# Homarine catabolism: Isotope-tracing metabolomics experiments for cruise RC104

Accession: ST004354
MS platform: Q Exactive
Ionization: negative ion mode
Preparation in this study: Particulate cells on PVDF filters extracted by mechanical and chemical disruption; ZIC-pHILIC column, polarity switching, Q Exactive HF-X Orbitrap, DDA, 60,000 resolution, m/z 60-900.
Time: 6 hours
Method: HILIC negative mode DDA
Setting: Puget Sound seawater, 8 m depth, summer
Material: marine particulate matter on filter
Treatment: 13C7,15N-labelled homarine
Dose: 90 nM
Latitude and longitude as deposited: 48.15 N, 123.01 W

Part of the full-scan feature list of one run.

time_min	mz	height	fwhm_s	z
10.69	96.9209	9.2e4	9	-
10.69	122.0348	5.9e4	13	-
10.69	63.9913	5.5e4	50	-
10.69	253.0928	4.4e4	20	-
10.69	171.8305	2.7e4	13	-
10.69	200.9999	2.4e4	20	-
10.69	207.0295	1.8e4	24	-
10.69	171.0034	1.5e4	19	-
10.71	157.0511	3.6e4	9	-
10.71	144.9690	2.5e4	21	-
10.71	327.1200	2.0e4	16	-
10.71	193.9785	2.0e4	27	-
10.71	168.8311	1.5e4	21	-
10.73	119.9969	1.3e4	15	-
10.75	119.0338	2.0e4	42	-
10.75	95.9846	1.5e4	20	-
10.77	112.9844	7.9e4	63	-
10.77	129.0183	7.8e4	41	-
10.77	116.0027	6.3e4	12	-
10.77	288.8771	2.6e4	66	-
10.77	283.6318	1.4e4	23	-
10.79	157.0098	6.4e4	23	-
10.79	181.0710	3.9e4	18	-
10.79	135.8830	1.8e4	31	-
10.79	172.8419	1.4e4	11	-
10.81	164.8384	8.6e4	6	-
10.81	250.0487	4.4e4	43	-
10.81	172.8313	2.9e4	19	-
10.81	130.9242	2.2e4	43	-
10.81	208.9021	2.0e4	44	-
10.83	117.9998	5.4e4	60	-
10.83	262.7841	1.6e4	34	-
10.83	61.9781	1.6e4	16	-
10.85	150.8600	2.8e4	5	-
10.85	164.0741	1.3e4	17	-
10.88	338.9659	3.6e4	18	-
10.88	199.0042	2.1e4	25	-
10.88	175.0615	2.0e4	11	-
10.88	228.0697	1.9e4	35	-
10.88	176.8253	1.3e4	11	-
10.90	277.0929	3.1e4	10	-
10.90	150.8593	1.9e4	10	-
10.92	246.1094	9.3e4	23	1
10.92	145.0510	8.7e4	11	-
10.92	202.8278	4.0e4	30	-
10.92	116.0342	3.2e4	53	-
10.92	256.7670	2.8e4	21	-
10.92	135.8938	2.1e4	32	-
10.92	72.9919	1.4e4	38	-
10.92	96.0554	1.4e4	21	-
10.94	96.9209	9.1e4	19	-
10.94	166.0808	3.7e4	21	-
10.94	340.9631	3.3e4	24	-
10.94	149.0446	2.9e4	24	-
10.94	130.0499	2.1e4	55	-
10.94	232.9244	1.6e4	7	-
10.96	85.0282	3.5e4	74	-
10.96	173.8849	1.5e4	20	-
10.98	116.0028	7.6e4	14	-
10.98	165.0774	7.0e4	20	-
10.98	160.0606	5.5e4	22	-
10.98	204.8248	5.1e4	29	-
10.98	345.1304	2.8e4	10	-
10.98	136.8798	2.3e4	41	-
10.98	122.0843	2.2e4	19	-
10.98	97.2152	1.9e4	56	-
10.98	165.0712	1.4e4	19	-
10.98	172.0621	1.4e4	15	-
11.00	61.1148	9.1e4	35	-
11.00	166.0745	8.0e4	21	-
11.00	157.0610	7.9e4	15	-
11.00	149.0671	4.0e4	16	-
11.00	100.9698	4.0e4	35	-
11.00	113.9227	3.9e4	44	-
11.00	258.7640	2.2e4	33	-
11.00	142.0499	2.0e4	26	-
11.00	150.8875	1.7e4	25	-
11.00	165.0398	1.6e4	12	-
11.00	154.0266	1.3e4	8	-
11.01	162.0763	2.9e4	17	-
11.01	150.8598	2.8e4	9	-
11.01	62.9841	2.5e4	62	-
11.01	225.0252	2.1e4	26	-
11.01	116.9274	1.4e4	13	-
11.04	286.1064	4.7e4	14	-
11.04	171.8879	2.2e4	30	-
11.04	286.9121	2.1e4	19	-
11.04	232.0937	1.7e4	14	-
11.06	273.1206	4.8e4	20	-
11.06	179.0553	3.6e4	18	-
11.06	188.8472	3.5e4	22	-
11.06	226.8088	3.1e4	12	-
11.06	236.1137	2.5e4	12	-
11.06	206.8219	2.4e4	30	-
11.06	150.8860	2.1e4	31	-
11.06	305.0878	2.1e4	20	-
11.06	96.7228	1.7e4	24	-
11.06	332.9162	1.6e4	14	-
11.08	98.9727	1.1e5	53	-
11.08	179.0933	4.6e4	12	-
11.08	166.8358	4.0e4	21	-
11.08	186.8501	2.9e4	17	-
11.08	227.9011	2.3e4	15	-
11.08	137.9440	2.3e4	46	-
11.08	155.8648	2.2e4	31	-
11.08	96.9527	1.9e4	32	-
11.08	292.9585	1.8e4	8	-
11.08	123.0188	1.3e4	15	-
11.10	312.9085	5.8e4	10	1
11.10	163.8387	4.4e4	38	-
11.10	153.8677	3.7e4	46	-
11.10	242.7865	3.3e4	15	-
11.10	174.8264	3.2e4	18	-
11.10	161.9019	3.1e4	15	-
11.10	160.9052	2.8e4	11	-
11.10	190.8443	2.6e4	13	-
11.10	174.0764	2.4e4	17	-
11.10	312.1302	1.8e4	19	-
11.10	102.0184	1.7e4	50	-
11.10	254.7699	1.7e4	27	-
11.12	110.9333	7.3e4	38	-
11.12	136.8907	4.7e4	41	-
11.12	130.9951	3.6e4	40	-
11.12	186.8820	3.5e4	15	-
11.12	173.8285	2.3e4	36	-
11.12	222.8145	2.3e4	6	-
11.12	223.0286	2.0e4	18	-
11.12	61.0136	1.5e4	20	-
11.12	204.8482	1.5e4	11	-
11.14	96.9209	6.1e4	9	-
11.14	166.8341	5.3e4	25	-
11.14	188.8792	3.9e4	15	-
11.14	168.8312	3.3e4	14	-
11.14	74.9606	2.9e4	31	-
11.14	61.0256	2.5e4	24	-
11.14	208.8424	2.2e4	11	-
11.14	152.8828	2.0e4	38	-
11.14	175.0616	1.7e4	5	-
11.16	161.8415	6.4e4	22	-
11.16	114.9191	4.9e4	55	-
11.16	240.7894	4.2e4	22	-
11.16	118.0498	4.0e4	21	-
11.16	96.9624	4.0e4	13	-
11.16	224.8116	3.9e4	15	-
11.16	206.8455	2.9e4	15	-
11.16	204.8569	2.8e4	12	-
11.16	176.8253	2.2e4	15	-
11.16	220.8260	2.0e4	15	-
11.16	61.9840	1.9e4	36	-
11.16	112.0392	1.2e4	7	-
11.18	61.0169	7.5e4	14	-
11.18	171.8309	4.2e4	12	-
11.18	172.8313	3.8e4	24	-
11.18	168.9157	3.2e4	40	-
11.18	222.8231	2.9e4	16	-
11.18	170.9129	2.5e4	30	-
11.18	202.8598	2.3e4	11	-
11.18	61.9981	2.3e4	17	-
11.18	212.8613	2.3e4	17	-
11.18	190.8764	2.0e4	15	-
11.18	144.0558	2.0e4	19	-
11.18	170.8809	2.0e4	10	-
11.18	140.9183	1.3e4	56	-
11.20	158.8458	1.1e5	30	-
11.20	174.8283	6.0e4	19	-
11.20	184.8935	4.3e4	9	-
11.20	186.8905	3.7e4	11	-
11.20	186.9240	3.6e4	11	-
11.20	172.8417	1.9e4	15	-
11.20	186.8586	1.3e4	6	-
11.22	96.9761	3.9e4	9	-
11.22	61.0206	1.3e4	11	-
11.25	166.9271	6.8e4	7	-
11.25	119.9459	5.1e4	7	-
11.25	150.9495	4.3e4	9	-
11.25	187.8604	4.2e4	7	-
11.25	189.8575	3.5e4	8	-
11.25	168.9244	3.0e4	9	-
11.25	206.9203	2.1e4	7	-
11.27	243.0985	5.7e4	18	-
11.27	174.9085	2.4e4	6	-
11.27	103.0388	1.7e4	47	-
11.27	133.0397	1.7e4	12	-
11.29	115.0389	5.1e4	19	-
11.29	131.0353	4.6e4	7	-
11.29	121.0508	3.9e4	21	-
11.29	172.0622	1.6e4	7	-
11.29	129.0546	1.6e4	56	-
11.29	198.0781	1.3e4	8	-
11.29	155.9994	1.3e4	15	-
11.32	214.0811	1.1e5	33	-
11.32	96.9761	6.6e4	6	-
11.32	188.9537	5.4e4	8	-
11.32	172.9761	5.2e4	10	-
11.32	283.8800	1.7e4	13	-
11.32	127.8963	1.3e4	41	-
11.32	253.9026	1.3e4	7	-
11.34	94.9630	4.1e4	12	-
11.34	148.1122	2.9e4	21	-
11.34	193.0139	1.3e4	23	-
